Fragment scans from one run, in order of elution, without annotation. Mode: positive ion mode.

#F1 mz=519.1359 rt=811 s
MZ 299.0596 INT 1.00
MZ 89.0590 INT 0.71
MZ 516.3523 INT 0.59
MZ 300.0597 INT 0.45
MZ 503.3075 INT 0.43
MZ 133.0849 INT 0.41
MZ 277.2117 INT 0.36
MZ 301.0611 INT 0.33
MZ 177.1089 INT 0.31
MZ 516.2960 INT 0.25
MZ 167.0511 INT 0.23
MZ 517.3553 INT 0.22
MZ 511.3191 INT 0.21
MZ 267.0056 INT 0.19
MZ 417.0226 INT 0.18
MZ 326.2072 INT 0.17
MZ 455.2473 INT 0.17
MZ 508.8308 INT 0.17

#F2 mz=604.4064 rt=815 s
MZ 604.4026 INT 1.00
MZ 147.0760 INT 0.28
MZ 537.3409 INT 0.26
MZ 277.2119 INT 0.19
MZ 233.1746 INT 0.18
MZ 278.2141 INT 0.18
MZ 177.1058 INT 0.15
MZ 601.3810 INT 0.14
MZ 205.1045 INT 0.13
MZ 222.1317 INT 0.13
MZ 315.1815 INT 0.13
MZ 279.1520 INT 0.12
MZ 237.8208 INT 0.12
MZ 133.0833 INT 0.11
MZ 491.2763 INT 0.10
MZ 559.3712 INT 0.10
MZ 121.0593 INT 0.10
MZ 601.3508 INT 0.10

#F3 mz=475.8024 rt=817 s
MZ 459.2777 INT 1.00
MZ 133.0826 INT 0.66
MZ 113.1324 INT 0.44
MZ 467.2823 INT 0.42
MZ 121.0623 INT 0.40
MZ 451.2385 INT 0.37
MZ 465.3150 INT 0.30
MZ 411.2318 INT 0.26
MZ 311.1235 INT 0.25
MZ 304.1997 INT 0.25
MZ 460.2743 INT 0.24
MZ 188.1050 INT 0.24
MZ 452.2407 INT 0.24
MZ 277.2191 INT 0.23
MZ 326.7052 INT 0.22
MZ 254.1430 INT 0.21
MZ 221.1474 INT 0.20
MZ 243.1146 INT 0.20

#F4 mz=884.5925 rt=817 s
MZ 884.5956 INT 1.00
MZ 713.4442 INT 0.59
MZ 233.1892 INT 0.32
MZ 714.4464 INT 0.25
MZ 277.2146 INT 0.17
MZ 867.5857 INT 0.10
MZ 121.0632 INT 0.09
MZ 133.0848 INT 0.09
MZ 715.4414 INT 0.09
MZ 177.1138 INT 0.07
MZ 759.4879 INT 0.07
MZ 802.5083 INT 0.06
MZ 669.4198 INT 0.06
MZ 278.2179 INT 0.06
MZ 868.5739 INT 0.05
MZ 87.0445 INT 0.05
MZ 757.4572 INT 0.05
MZ 435.2242 INT 0.05

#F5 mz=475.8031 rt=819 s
MZ 459.2763 INT 1.00
MZ 133.0854 INT 0.77
MZ 89.0585 INT 0.69
MZ 475.8076 INT 0.48
MZ 411.2293 INT 0.46
MZ 188.1102 INT 0.41
MZ 233.1898 INT 0.38
MZ 409.2494 INT 0.35
MZ 243.1550 INT 0.30
MZ 277.2157 INT 0.29
MZ 407.2069 INT 0.29
MZ 121.0657 INT 0.28
MZ 465.3173 INT 0.26
MZ 467.3020 INT 0.24
MZ 287.1766 INT 0.21
MZ 464.8104 INT 0.21
MZ 467.7837 INT 0.21
MZ 327.1915 INT 0.20

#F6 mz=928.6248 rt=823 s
MZ 928.6212 INT 1.00
MZ 757.4727 INT 0.66
MZ 758.4745 INT 0.32
MZ 277.2184 INT 0.18
MZ 233.1873 INT 0.17
MZ 133.0833 INT 0.14
MZ 625.3871 INT 0.11
MZ 756.8661 INT 0.09
MZ 759.4739 INT 0.09
MZ 911.5892 INT 0.09
MZ 287.1469 INT 0.09
MZ 801.4931 INT 0.08
MZ 213.1107 INT 0.07
MZ 760.4813 INT 0.07
MZ 670.4299 INT 0.07
MZ 89.0543 INT 0.06
MZ 273.1906 INT 0.06
MZ 802.4821 INT 0.06

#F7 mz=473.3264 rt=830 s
MZ 133.0847 INT 1.00
MZ 459.2807 INT 0.48
MZ 359.2064 INT 0.45
MZ 89.0595 INT 0.38
MZ 464.8146 INT 0.36
MZ 177.1104 INT 0.32
MZ 233.1851 INT 0.29
MZ 232.1290 INT 0.21
MZ 465.3157 INT 0.19
MZ 165.0843 INT 0.18
MZ 210.1128 INT 0.18
MZ 277.2125 INT 0.18
MZ 175.0943 INT 0.17
MZ 471.3447 INT 0.16
MZ 265.1662 INT 0.16
MZ 270.1469 INT 0.15
MZ 271.1534 INT 0.15
MZ 315.1829 INT 0.15

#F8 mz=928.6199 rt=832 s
MZ 928.6272 INT 1.00
MZ 757.4662 INT 0.65
MZ 233.1872 INT 0.25
MZ 758.4741 INT 0.21
MZ 911.6033 INT 0.17
MZ 89.0592 INT 0.15
MZ 277.2183 INT 0.15
MZ 801.5006 INT 0.13
MZ 625.4003 INT 0.11
MZ 759.4789 INT 0.11
MZ 234.1931 INT 0.10
MZ 275.2304 INT 0.10
MZ 133.0853 INT 0.10
MZ 669.4261 INT 0.09
MZ 331.1761 INT 0.08
MZ 87.0461 INT 0.07
MZ 149.0912 INT 0.06
MZ 802.5102 INT 0.06

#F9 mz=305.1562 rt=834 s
MZ 305.1567 INT 1.00
MZ 303.1368 INT 0.14
MZ 91.0534 INT 0.02
MZ 267.0968 INT 0.02
MZ 245.1143 INT 0.02
MZ 138.9010 INT 0.01

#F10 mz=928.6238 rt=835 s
MZ 928.6177 INT 1.00
MZ 757.4628 INT 0.56
MZ 233.1892 INT 0.24
MZ 758.4763 INT 0.24
MZ 277.2109 INT 0.23
MZ 177.1121 INT 0.16
MZ 911.5827 INT 0.15
MZ 669.4141 INT 0.14
MZ 89.0553 INT 0.12
MZ 133.0798 INT 0.10
MZ 234.1904 INT 0.07
MZ 243.1174 INT 0.07
MZ 845.5346 INT 0.07
MZ 926.1628 INT 0.06
MZ 625.3939 INT 0.06
MZ 801.4955 INT 0.06
MZ 802.5142 INT 0.06
MZ 759.5261 INT 0.06

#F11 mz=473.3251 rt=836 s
MZ 89.0594 INT 1.00
MZ 411.2321 INT 0.60
MZ 471.3291 INT 0.60
MZ 165.0887 INT 0.38
MZ 133.0864 INT 0.36
MZ 459.2720 INT 0.30
MZ 277.2160 INT 0.26
MZ 360.2127 INT 0.23
MZ 177.1066 INT 0.22
MZ 467.7897 INT 0.21
MZ 404.9713 INT 0.19
MZ 102.0666 INT 0.16
MZ 464.8027 INT 0.16
MZ 234.2107 INT 0.15
MZ 437.2340 INT 0.15
MZ 150.0646 INT 0.15
MZ 226.9460 INT 0.15
MZ 359.2005 INT 0.14

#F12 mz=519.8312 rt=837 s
MZ 89.0570 INT 1.00
MZ 133.0856 INT 0.97
MZ 277.2156 INT 0.96
MZ 503.3026 INT 0.96
MZ 188.1007 INT 0.94
MZ 519.8298 INT 0.90
MZ 452.7679 INT 0.77
MZ 233.1909 INT 0.73
MZ 511.8168 INT 0.70
MZ 278.2151 INT 0.65
MZ 226.9476 INT 0.63
MZ 509.3440 INT 0.62
MZ 210.1158 INT 0.53
MZ 409.1871 INT 0.51
MZ 517.3566 INT 0.51
MZ 280.2087 INT 0.45
MZ 455.2519 INT 0.45
MZ 508.8399 INT 0.45

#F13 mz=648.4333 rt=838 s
MZ 648.4313 INT 1.00
MZ 581.3684 INT 0.44
MZ 233.1925 INT 0.19
MZ 175.0956 INT 0.14
MZ 157.1022 INT 0.13
MZ 150.0697 INT 0.12
MZ 209.1147 INT 0.11
MZ 133.0862 INT 0.11
MZ 234.1913 INT 0.11
MZ 409.2427 INT 0.11
MZ 216.9267 INT 0.10
MZ 644.3897 INT 0.10
MZ 582.3800 INT 0.09
MZ 535.2997 INT 0.08
MZ 177.1165 INT 0.08
MZ 214.1629 INT 0.08
MZ 481.2686 INT 0.08
MZ 135.0780 INT 0.08

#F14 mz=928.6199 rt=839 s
MZ 928.6213 INT 1.00
MZ 757.4661 INT 0.61
MZ 758.4734 INT 0.46
MZ 133.0856 INT 0.21
MZ 89.0585 INT 0.14
MZ 277.2130 INT 0.12
MZ 147.0770 INT 0.12
MZ 801.4890 INT 0.10
MZ 131.0739 INT 0.09
MZ 355.0748 INT 0.09
MZ 625.3762 INT 0.09
MZ 669.4084 INT 0.08
MZ 243.1232 INT 0.08
MZ 924.0123 INT 0.07
MZ 759.4684 INT 0.06
MZ 233.1934 INT 0.06
MZ 905.3011 INT 0.06
MZ 167.0083 INT 0.06

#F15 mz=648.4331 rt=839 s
MZ 648.4357 INT 1.00
MZ 581.3678 INT 0.83
MZ 133.0795 INT 0.18
MZ 544.3340 INT 0.18
MZ 582.3739 INT 0.18
MZ 117.0886 INT 0.17
MZ 233.1891 INT 0.17
MZ 87.9741 INT 0.15
MZ 177.1202 INT 0.15
MZ 535.2957 INT 0.13
MZ 566.3471 INT 0.12
MZ 645.5025 INT 0.11
MZ 80.0535 INT 0.11
MZ 147.0754 INT 0.11
MZ 298.9778 INT 0.11
MZ 353.2062 INT 0.11
MZ 371.2310 INT 0.10
MZ 174.0879 INT 0.10

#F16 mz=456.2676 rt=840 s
MZ 456.2728 INT 1.00
MZ 389.2193 INT 0.21
MZ 89.0585 INT 0.17
MZ 133.0847 INT 0.14
MZ 445.7909 INT 0.12
MZ 445.2798 INT 0.12
MZ 218.9172 INT 0.09
MZ 393.1973 INT 0.08
MZ 453.7909 INT 0.08
MZ 127.0338 INT 0.07
MZ 304.6844 INT 0.07
MZ 391.9986 INT 0.07
MZ 148.0862 INT 0.07
MZ 147.0664 INT 0.06
MZ 364.9830 INT 0.06
MZ 375.2098 INT 0.06
MZ 226.9537 INT 0.06
MZ 277.2152 INT 0.06

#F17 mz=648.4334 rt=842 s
MZ 648.4427 INT 1.00
MZ 581.3591 INT 0.85
MZ 233.1921 INT 0.65
MZ 277.2099 INT 0.29
MZ 165.0915 INT 0.28
MZ 428.2233 INT 0.21
MZ 646.3815 INT 0.21
MZ 133.0826 INT 0.21
MZ 324.1777 INT 0.19
MZ 348.7183 INT 0.19
MZ 221.1429 INT 0.16
MZ 117.0551 INT 0.16
MZ 471.8182 INT 0.15
MZ 515.3536 INT 0.15
MZ 566.3269 INT 0.15
MZ 645.4043 INT 0.15
MZ 416.2687 INT 0.14
MZ 437.1290 INT 0.14

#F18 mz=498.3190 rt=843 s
MZ 495.3185 INT 1.00
MZ 496.3151 INT 0.24
MZ 165.0893 INT 0.08
MZ 486.8281 INT 0.05
MZ 89.0576 INT 0.05
MZ 277.2163 INT 0.05
MZ 489.3096 INT 0.04
MZ 226.9498 INT 0.03
MZ 166.0891 INT 0.03
MZ 315.1724 INT 0.03
MZ 147.0804 INT 0.03
MZ 431.7783 INT 0.03
MZ 361.2380 INT 0.03
MZ 494.3245 INT 0.03
MZ 496.2520 INT 0.02
MZ 175.0852 INT 0.02
MZ 199.1223 INT 0.02
MZ 253.1673 INT 0.02

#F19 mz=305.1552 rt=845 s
MZ 305.1555 INT 1.00
MZ 303.1404 INT 0.05
MZ 300.3572 INT 0.04
MZ 213.2392 INT 0.02
MZ 170.9834 INT 0.02
MZ 212.2338 INT 0.02
MZ 302.2958 INT 0.01

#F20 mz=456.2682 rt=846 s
MZ 456.2709 INT 1.00
MZ 329.1552 INT 0.09
MZ 277.2154 INT 0.09
MZ 451.2303 INT 0.09
MZ 383.2775 INT 0.07
MZ 445.2816 INT 0.07
MZ 144.0676 INT 0.06
MZ 188.1028 INT 0.05
MZ 166.0821 INT 0.05
MZ 304.1966 INT 0.05
MZ 288.0486 INT 0.05
MZ 348.6954 INT 0.05
MZ 90.9761 INT 0.04
MZ 111.1079 INT 0.04
MZ 453.7679 INT 0.04
MZ 177.1093 INT 0.04
MZ 209.1164 INT 0.04
MZ 261.1332 INT 0.04

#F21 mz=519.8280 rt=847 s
MZ 508.8353 INT 1.00
MZ 89.0579 INT 0.66
MZ 503.2977 INT 0.59
MZ 517.3636 INT 0.54
MZ 177.1124 INT 0.53
MZ 121.0604 INT 0.52
MZ 455.7530 INT 0.52
MZ 509.3437 INT 0.51
MZ 277.2208 INT 0.43
MZ 511.8211 INT 0.43
MZ 221.1363 INT 0.40
MZ 133.0848 INT 0.39
MZ 233.1891 INT 0.39
MZ 455.2578 INT 0.39
MZ 511.3130 INT 0.34
MZ 138.9009 INT 0.32
MZ 349.1792 INT 0.30
MZ 517.4341 INT 0.29

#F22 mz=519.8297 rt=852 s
MZ 133.0853 INT 1.00
MZ 511.8137 INT 0.86
MZ 519.8268 INT 0.83
MZ 89.0603 INT 0.71
MZ 452.7747 INT 0.68
MZ 503.3057 INT 0.67
MZ 509.3409 INT 0.62
MZ 134.0877 INT 0.58
MZ 453.2659 INT 0.55
MZ 121.0642 INT 0.54
MZ 459.2831 INT 0.46
MZ 210.1176 INT 0.42
MZ 254.1405 INT 0.40
MZ 508.8191 INT 0.39
MZ 293.2003 INT 0.38
MZ 177.1082 INT 0.37
MZ 509.8496 INT 0.37
MZ 209.1153 INT 0.35

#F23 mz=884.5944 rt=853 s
MZ 884.5940 INT 1.00
MZ 311.2915 INT 0.50
MZ 233.1883 INT 0.27
MZ 277.2154 INT 0.25
MZ 713.4413 INT 0.19
MZ 89.0600 INT 0.13
MZ 133.0864 INT 0.12
MZ 714.4485 INT 0.11
MZ 312.3079 INT 0.09
MZ 869.5826 INT 0.08
MZ 165.0893 INT 0.07
MZ 234.1905 INT 0.07
MZ 121.0637 INT 0.06
MZ 867.5698 INT 0.05
MZ 147.0755 INT 0.04
MZ 757.4680 INT 0.04
MZ 758.4741 INT 0.04
MZ 313.3102 INT 0.04

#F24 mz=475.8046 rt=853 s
MZ 89.0583 INT 1.00
MZ 459.2755 INT 0.64
MZ 133.0870 INT 0.53
MZ 411.2231 INT 0.53
MZ 409.2509 INT 0.39
MZ 460.2778 INT 0.35
MZ 411.7273 INT 0.34
MZ 415.2571 INT 0.33
MZ 221.1373 INT 0.32
MZ 465.3123 INT 0.32
MZ 461.2816 INT 0.31
MZ 473.3451 INT 0.31
MZ 467.7970 INT 0.30
MZ 309.1936 INT 0.29
MZ 408.7666 INT 0.28
MZ 452.2254 INT 0.28
MZ 243.1478 INT 0.27
MZ 243.1143 INT 0.26

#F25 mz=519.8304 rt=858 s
MZ 209.1166 INT 1.00
MZ 503.3091 INT 0.94
MZ 519.8365 INT 0.87
MZ 346.2414 INT 0.76
MZ 133.0844 INT 0.75
MZ 121.0625 INT 0.71
MZ 517.3513 INT 0.68
MZ 455.7654 INT 0.63
MZ 276.1520 INT 0.57
MZ 509.8423 INT 0.54
MZ 456.2629 INT 0.50
MZ 166.0942 INT 0.50
MZ 453.2693 INT 0.48
MZ 90.9840 INT 0.44
MZ 508.8401 INT 0.42
MZ 147.0791 INT 0.37
MZ 327.2087 INT 0.35
MZ 438.2352 INT 0.35

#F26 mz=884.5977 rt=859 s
MZ 884.5934 INT 1.00
MZ 713.4391 INT 0.35
MZ 277.2135 INT 0.17
MZ 233.1887 INT 0.16
MZ 89.0582 INT 0.15
MZ 311.2969 INT 0.12
MZ 714.4485 INT 0.11
MZ 133.0843 INT 0.10
MZ 177.1074 INT 0.08
MZ 868.5583 INT 0.08
MZ 801.4990 INT 0.07
MZ 867.5785 INT 0.07
MZ 581.3599 INT 0.06
MZ 150.0666 INT 0.05
MZ 312.2928 INT 0.05
MZ 273.1294 INT 0.05
MZ 255.1591 INT 0.05
MZ 147.0737 INT 0.04

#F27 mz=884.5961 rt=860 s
MZ 884.5936 INT 1.00
MZ 713.4462 INT 0.22
MZ 233.1852 INT 0.17
MZ 277.2176 INT 0.10
MZ 89.0579 INT 0.09
MZ 867.5922 INT 0.08
MZ 133.0854 INT 0.08
MZ 757.4578 INT 0.07
MZ 714.4462 INT 0.07
MZ 165.0906 INT 0.05
MZ 177.1113 INT 0.05
MZ 801.4930 INT 0.05
MZ 117.0904 INT 0.05
MZ 287.1491 INT 0.04
MZ 868.5745 INT 0.04
MZ 259.2011 INT 0.04
MZ 234.1918 INT 0.03
MZ 559.5203 INT 0.03

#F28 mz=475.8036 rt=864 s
MZ 133.0827 INT 1.00
MZ 459.2724 INT 0.99
MZ 467.2887 INT 0.85
MZ 326.2058 INT 0.55
MZ 411.2251 INT 0.51
MZ 409.7580 INT 0.44
MZ 234.1903 INT 0.39
MZ 407.2177 INT 0.39
MZ 102.0661 INT 0.38
MZ 89.0572 INT 0.37
MZ 277.2066 INT 0.36
MZ 177.1082 INT 0.35
MZ 282.1835 INT 0.33
MZ 144.0744 INT 0.31
MZ 408.7443 INT 0.31
MZ 411.7381 INT 0.31
MZ 315.1832 INT 0.28
MZ 165.0897 INT 0.26

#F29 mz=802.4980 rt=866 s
MZ 802.4980 INT 1.00
MZ 798.5405 INT 0.08
MZ 311.2957 INT 0.06
MZ 799.5532 INT 0.04
MZ 551.3037 INT 0.04
MZ 669.4150 INT 0.03
MZ 799.6471 INT 0.02
MZ 155.0685 INT 0.02
MZ 375.1955 INT 0.02
MZ 227.1267 INT 0.02
MZ 287.1364 INT 0.02
MZ 729.4032 INT 0.02
MZ 730.4072 INT 0.02
MZ 331.1760 INT 0.02
MZ 798.6398 INT 0.02
MZ 781.5279 INT 0.02
MZ 133.0886 INT 0.02
MZ 435.2199 INT 0.02

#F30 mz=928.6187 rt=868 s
MZ 928.6163 INT 1.00
MZ 757.4706 INT 0.11
MZ 758.4703 INT 0.08
MZ 277.2102 INT 0.08
MZ 133.0849 INT 0.07
MZ 801.4957 INT 0.06
MZ 234.1921 INT 0.06
MZ 89.0612 INT 0.06
MZ 911.5698 INT 0.05
MZ 625.3969 INT 0.05
MZ 226.9392 INT 0.05
MZ 448.2323 INT 0.05
MZ 912.6081 INT 0.05
MZ 317.8773 INT 0.05
MZ 87.0411 INT 0.04
MZ 121.0639 INT 0.04
MZ 311.2895 INT 0.04
MZ 149.0976 INT 0.04

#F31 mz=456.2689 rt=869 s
MZ 456.2687 INT 1.00
MZ 133.0852 INT 0.34
MZ 445.2802 INT 0.21
MZ 113.1258 INT 0.17
MZ 210.1164 INT 0.17
MZ 389.2181 INT 0.13
MZ 445.8014 INT 0.12
MZ 282.1781 INT 0.12
MZ 287.1493 INT 0.10
MZ 435.2249 INT 0.08
MZ 389.8910 INT 0.08
MZ 249.1289 INT 0.08
MZ 275.2342 INT 0.08
MZ 389.7296 INT 0.07
MZ 393.1998 INT 0.07
MZ 454.2905 INT 0.07
MZ 144.0749 INT 0.07
MZ 175.0902 INT 0.07

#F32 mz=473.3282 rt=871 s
MZ 89.0602 INT 1.00
MZ 411.2266 INT 1.00
MZ 177.1128 INT 0.99
MZ 121.0632 INT 0.80
MZ 464.8173 INT 0.77
MZ 459.2805 INT 0.75
MZ 133.0858 INT 0.71
MZ 233.1858 INT 0.62
MZ 359.2069 INT 0.53
MZ 166.0916 INT 0.48
MZ 408.7523 INT 0.43
MZ 210.1138 INT 0.41
MZ 326.2116 INT 0.41
MZ 473.3337 INT 0.40
MZ 188.1038 INT 0.39
MZ 226.9697 INT 0.38
MZ 282.1783 INT 0.36
MZ 295.6922 INT 0.36

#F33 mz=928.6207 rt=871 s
MZ 928.6249 INT 1.00
MZ 133.0859 INT 0.16
MZ 233.1889 INT 0.14
MZ 757.4695 INT 0.14
MZ 226.9448 INT 0.13
MZ 911.5836 INT 0.12
MZ 277.2147 INT 0.10
MZ 89.0600 INT 0.09
MZ 177.1113 INT 0.09
MZ 121.0632 INT 0.08
MZ 127.0352 INT 0.07
MZ 158.9599 INT 0.06
MZ 217.1631 INT 0.06
MZ 802.5072 INT 0.06
MZ 117.0897 INT 0.06
MZ 209.1188 INT 0.06
MZ 861.4738 INT 0.06
MZ 234.1953 INT 0.06

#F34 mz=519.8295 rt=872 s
MZ 517.3559 INT 1.00
MZ 519.8270 INT 0.82
MZ 133.0867 INT 0.54
MZ 177.1115 INT 0.54
MZ 233.1881 INT 0.52
MZ 516.7811 INT 0.49
MZ 455.7529 INT 0.48
MZ 511.8157 INT 0.47
MZ 508.8440 INT 0.43
MZ 199.1219 INT 0.33
MZ 277.2154 INT 0.33
MZ 89.0583 INT 0.32
MZ 511.3208 INT 0.31
MZ 452.7746 INT 0.29
MZ 210.1182 INT 0.28
MZ 216.9242 INT 0.28
MZ 509.3299 INT 0.27
MZ 265.1594 INT 0.26

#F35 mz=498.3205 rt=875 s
MZ 495.3188 INT 1.00
MZ 226.9510 INT 0.43
MZ 496.3271 INT 0.24
MZ 177.1168 INT 0.15
MZ 90.9734 INT 0.12
MZ 487.3314 INT 0.12
MZ 158.9658 INT 0.11
MZ 133.0854 INT 0.10
MZ 121.0631 INT 0.09
MZ 433.2440 INT 0.08
MZ 362.9202 INT 0.08
MZ 89.0595 INT 0.08
MZ 430.7597 INT 0.07
MZ 294.9384 INT 0.07
MZ 494.3210 INT 0.06
MZ 232.1333 INT 0.06
MZ 233.1879 INT 0.06
MZ 490.3055 INT 0.06

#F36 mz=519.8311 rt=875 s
MZ 133.0832 INT 1.00
MZ 89.0594 INT 0.85
MZ 121.0638 INT 0.64
MZ 210.1164 INT 0.49
MZ 516.7808 INT 0.44
MZ 511.3153 INT 0.43
MZ 517.8545 INT 0.43
MZ 265.1703 INT 0.38
MZ 517.2785 INT 0.37
MZ 277.2145 INT 0.37
MZ 508.8345 INT 0.36
MZ 517.3495 INT 0.30
MZ 233.1812 INT 0.28
MZ 452.7748 INT 0.27
MZ 177.1143 INT 0.27
MZ 516.2870 INT 0.27
MZ 113.1284 INT 0.25
MZ 455.7574 INT 0.25

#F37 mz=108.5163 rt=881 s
MZ 98.0116 INT 1.00
MZ 106.0141 INT 0.72
MZ 89.0047 INT 0.39
MZ 97.9969 INT 0.30
MZ 88.0014 INT 0.29
MZ 97.0060 INT 0.29
MZ 100.0118 INT 0.28
MZ 87.0036 INT 0.27

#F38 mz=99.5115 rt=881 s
MZ 97.0089 INT 1.00
MZ 88.0030 INT 0.38
MZ 98.0060 INT 0.26
MZ 89.0004 INT 0.12
MZ 92.9459 INT 0.03

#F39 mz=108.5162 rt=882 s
MZ 87.0036 INT 1.00
MZ 97.0074 INT 0.32
MZ 96.0080 INT 0.24
MZ 98.0098 INT 0.17
MZ 77.9973 INT 0.15
MZ 89.0057 INT 0.15
MZ 95.0117 INT 0.15
MZ 98.9439 INT 0.12
MZ 99.0145 INT 0.10
MZ 79.0963 INT 0.06
MZ 107.0153 INT 0.06

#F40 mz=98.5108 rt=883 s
MZ 87.0036 INT 1.00
MZ 96.0089 INT 0.72
MZ 97.0084 INT 0.51
MZ 88.0032 INT 0.18
MZ 88.1246 INT 0.12
MZ 90.9490 INT 0.08
MZ 88.0608 INT 0.08
MZ 77.9984 INT 0.07
MZ 95.0101 INT 0.07
MZ 82.9965 INT 0.05

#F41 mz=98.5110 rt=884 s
MZ 87.0035 INT 1.00
MZ 96.0080 INT 0.79
MZ 97.0072 INT 0.27
MZ 88.0045 INT 0.09
MZ 95.0095 INT 0.08
MZ 86.0095 INT 0.04
MZ 77.9978 INT 0.03
MZ 78.9987 INT 0.02

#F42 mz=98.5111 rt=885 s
MZ 87.0035 INT 1.00
MZ 96.0083 INT 0.68
MZ 97.0087 INT 0.16
MZ 86.0040 INT 0.08
MZ 90.9441 INT 0.07
MZ 77.9991 INT 0.06
MZ 79.0007 INT 0.06
MZ 87.0737 INT 0.04
MZ 95.0092 INT 0.04
MZ 87.0262 INT 0.03
MZ 88.0020 INT 0.03

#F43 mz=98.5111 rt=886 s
MZ 87.0036 INT 1.00
MZ 96.0083 INT 0.72
MZ 97.0094 INT 0.23
MZ 86.0058 INT 0.06
MZ 88.0026 INT 0.05
MZ 82.9980 INT 0.03
MZ 90.9483 INT 0.03
MZ 77.9892 INT 0.02
MZ 78.0808 INT 0.02
MZ 95.0093 INT 0.02

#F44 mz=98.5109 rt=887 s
MZ 87.0031 INT 1.00
MZ 96.0075 INT 0.87
MZ 88.0212 INT 0.08
MZ 78.0003 INT 0.06
MZ 86.0049 INT 0.03

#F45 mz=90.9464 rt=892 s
MZ 87.0034 INT 1.00
MZ 88.0030 INT 0.41
MZ 90.9465 INT 0.15
MZ 88.0218 INT 0.13
MZ 79.0171 INT 0.13

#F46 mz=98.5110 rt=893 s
MZ 87.0032 INT 1.00
MZ 96.0081 INT 0.76
MZ 90.9490 INT 0.03
MZ 97.0106 INT 0.03
MZ 95.0240 INT 0.02
MZ 88.8792 INT 0.02

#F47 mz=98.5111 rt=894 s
MZ 87.0033 INT 1.00
MZ 96.0085 INT 0.79
MZ 90.9487 INT 0.03
MZ 97.0037 INT 0.02

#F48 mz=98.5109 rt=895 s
MZ 87.0039 INT 1.00
MZ 96.0084 INT 0.75
MZ 77.9968 INT 0.05
MZ 90.9465 INT 0.03
MZ 97.0104 INT 0.02
MZ 95.0099 INT 0.02

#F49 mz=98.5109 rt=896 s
MZ 87.0037 INT 1.00
MZ 96.0082 INT 0.90
MZ 90.9462 INT 0.04
MZ 96.9629 INT 0.02

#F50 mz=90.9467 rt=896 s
MZ 87.0036 INT 1.00
MZ 88.0048 INT 0.60
MZ 90.9467 INT 0.58
MZ 88.0242 INT 0.53
MZ 79.0176 INT 0.19
MZ 82.0120 INT 0.13

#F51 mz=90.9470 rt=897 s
MZ 87.0032 INT 1.00
MZ 77.9993 INT 0.25
MZ 90.9446 INT 0.15
MZ 78.9958 INT 0.12
MZ 88.0245 INT 0.05
MZ 86.9617 INT 0.05
MZ 88.0055 INT 0.05
MZ 76.9321 INT 0.04
MZ 87.9443 INT 0.04
MZ 88.9519 INT 0.04

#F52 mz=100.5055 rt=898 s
MZ 87.0031 INT 1.00
MZ 96.0088 INT 0.50
MZ 90.9465 INT 0.07
MZ 97.0074 INT 0.06
MZ 88.0033 INT 0.06
MZ 77.9968 INT 0.06
MZ 89.0025 INT 0.05
MZ 86.9527 INT 0.04
MZ 95.0119 INT 0.04
MZ 99.0042 INT 0.04
MZ 86.0061 INT 0.03
MZ 98.0104 INT 0.03
MZ 92.9466 INT 0.02

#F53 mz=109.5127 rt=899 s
MZ 87.0036 INT 1.00
MZ 96.0092 INT 0.62
MZ 99.9468 INT 0.21
MZ 90.9456 INT 0.12
MZ 88.0026 INT 0.11
MZ 97.0105 INT 0.11
MZ 86.0051 INT 0.08
MZ 99.0089 INT 0.07
MZ 100.0135 INT 0.05
MZ 106.0139 INT 0.05
MZ 78.0002 INT 0.04
MZ 100.9428 INT 0.04
MZ 82.9959 INT 0.04
MZ 100.9601 INT 0.04
MZ 95.9859 INT 0.03
MZ 101.9451 INT 0.03
MZ 81.9378 INT 0.02
MZ 86.9386 INT 0.02

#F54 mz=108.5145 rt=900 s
MZ 87.0037 INT 1.00
MZ 96.0074 INT 0.52
MZ 90.9456 INT 0.20
MZ 99.9469 INT 0.19
MZ 77.9981 INT 0.10
MZ 105.0098 INT 0.05
MZ 95.9744 INT 0.04
MZ 99.0142 INT 0.04
MZ 86.0061 INT 0.04
MZ 89.9362 INT 0.03
MZ 97.0061 INT 0.03
MZ 88.9419 INT 0.03
MZ 96.1061 INT 0.02

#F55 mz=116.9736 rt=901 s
MZ 87.0055 INT 1.00
MZ 113.9636 INT 0.55
MZ 96.0100 INT 0.16
MZ 77.0029 INT 0.13
MZ 88.0050 INT 0.12
MZ 116.9745 INT 0.11
MZ 78.9935 INT 0.11
MZ 85.0087 INT 0.10
MZ 90.9472 INT 0.09
MZ 94.0117 INT 0.09
MZ 107.9503 INT 0.09
MZ 100.9360 INT 0.08
MZ 99.9467 INT 0.06
MZ 114.9647 INT 0.06
MZ 100.9520 INT 0.06
MZ 106.0250 INT 0.04
MZ 112.9714 INT 0.04

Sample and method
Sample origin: Citrus sinensis
Instrument: maXis 4G
Study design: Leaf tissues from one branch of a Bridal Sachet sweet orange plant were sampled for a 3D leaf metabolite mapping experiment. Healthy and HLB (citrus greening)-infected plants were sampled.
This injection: extract: ethanol (100%); material: leaf
Study: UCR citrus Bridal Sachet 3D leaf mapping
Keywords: citrus, orange, HLB, greening, leaf
